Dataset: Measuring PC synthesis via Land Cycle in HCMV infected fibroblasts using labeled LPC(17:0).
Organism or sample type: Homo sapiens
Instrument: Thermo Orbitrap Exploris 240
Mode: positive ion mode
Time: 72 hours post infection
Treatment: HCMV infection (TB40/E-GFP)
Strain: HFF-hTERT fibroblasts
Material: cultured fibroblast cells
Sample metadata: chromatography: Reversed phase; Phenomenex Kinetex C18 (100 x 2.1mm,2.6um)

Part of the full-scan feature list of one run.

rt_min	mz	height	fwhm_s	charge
5.89	537.1915	8.2e4	3	-
5.89	509.5037	6.4e4	5	-
5.89	440.3020	5.4e4	15	-
5.89	422.3264	5.4e4	8	-
5.89	562.4826	5.0e4	16	-
5.91	472.4359	5.8e5	5	1
5.91	401.3413	2.3e5	6	1
5.91	700.8849	2.1e5	3	2
5.91	259.1903	1.5e5	5	-
5.91	783.5736	1.5e5	4	-
5.91	458.4203	1.3e5	4	-
5.91	430.3889	1.3e5	4	-
5.91	720.5168	7.9e4	22	-
5.91	241.1798	5.5e4	4	-
5.92	1356.7999	4.7e5	3	1
5.92	393.2974	3.7e5	4	1
5.92	1378.7814	3.6e5	3	1
5.92	722.5324	2.8e5	18	1
5.92	1373.8261	1.9e5	3	1
5.92	711.8757	1.2e5	3	2
5.92	814.6029	1.1e5	6	-
5.92	536.1651	8.3e4	21	-
5.92	819.5581	5.6e4	6	-
5.92	648.4593	5.5e4	10	-
5.94	367.3181	3.5e5	3	1
5.94	345.3362	1.7e5	3	-
5.94	533.5038	1.5e5	3	-
5.94	594.1603	9.4e4	6	-
5.94	810.5266	7.9e4	5	-
5.94	383.3309	6.6e4	11	-
5.94	642.3421	5.9e4	20	-
5.94	747.5358	5.9e4	43	-
5.94	815.4819	5.4e4	3	-
5.95	571.3966	3.9e5	5	1
5.95	550.4676	1.7e5	4	-
5.95	369.3515	1.4e5	3	-
5.95	566.4410	9.9e4	5	-
5.95	474.3787	7.3e4	18	-
5.95	716.5311	6.6e4	4	-
5.96	1197.6832	4.3e5	4	1
5.96	599.3456	3.1e5	3	2
5.96	762.5637	1.5e5	8	1
5.96	642.2099	1.5e5	5	-
5.96	610.3365	1.2e5	3	-
5.96	350.3417	1.1e5	3	-
5.96	862.6237	1.0e5	2	-
5.96	1219.7091	8.8e4	3	-
5.96	1191.6680	8.7e4	3	-
5.96	503.1075	7.3e4	7	-
5.96	760.6074	7.0e4	4	-
5.98	540.4257	1.1e5	4	1
5.98	590.4332	7.1e4	15	-
5.98	352.3573	4.9e4	9	-
5.99	547.4719	9.7e4	5	-
5.99	758.5317	9.7e4	7	1
5.99	791.5617	8.5e4	51	-
6.00	884.5420	4.6e5	6	1
6.00	489.3127	3.0e5	17	1
6.00	889.4974	2.7e5	5	1
6.00	967.6312	1.5e5	6	-
6.00	853.7074	1.5e5	5	1
6.00	911.4791	1.4e5	4	1
6.00	647.5118	1.0e5	6	-
6.00	580.4334	1.0e5	7	-
6.00	867.5152	9.8e4	4	-
6.02	962.6763	1.5e5	5	1
6.02	666.6503	1.4e5	3	-
6.02	409.3287	1.4e5	3	-
6.02	996.6449	1.2e5	3	-
6.02	660.4888	7.3e4	31	-
6.02	576.4172	4.9e4	4	-
6.03	750.5995	2.7e5	4	1
6.03	587.5119	2.1e5	4	1
6.03	746.5326	1.2e5	15	-
6.03	282.2790	1.1e5	8	-
6.03	391.2133	9.5e4	5	-
6.03	546.4880	9.0e4	14	-
6.03	836.5420	7.7e4	7	1
6.03	784.5474	7.2e4	8	-
6.03	792.5743	6.6e4	7	-
6.03	527.1877	5.6e4	6	-
6.03	382.1707	5.4e4	23	-
6.05	303.3045	3.6e5	4	1
6.05	593.5976	2.1e5	5	1
6.05	612.1630	2.1e5	4	1
6.05	697.6575	2.0e5	3	-
6.05	376.2975	1.7e5	4	-
6.05	790.5585	1.7e5	27	-
6.05	621.6287	1.4e5	6	1
6.05	425.4464	1.3e5	5	-
6.05	397.4152	1.3e5	4	-
6.05	268.2633	1.3e5	3	-
6.05	299.0616	1.1e5	6	-
6.05	329.2426	1.0e5	6	-
6.05	459.2004	9.8e4	6	-
6.05	254.2478	9.5e4	5	-
6.05	323.2255	8.9e4	7	-
6.05	383.2832	8.5e4	6	-
6.05	296.2947	7.1e4	8	-
6.05	465.3548	7.0e4	20	-
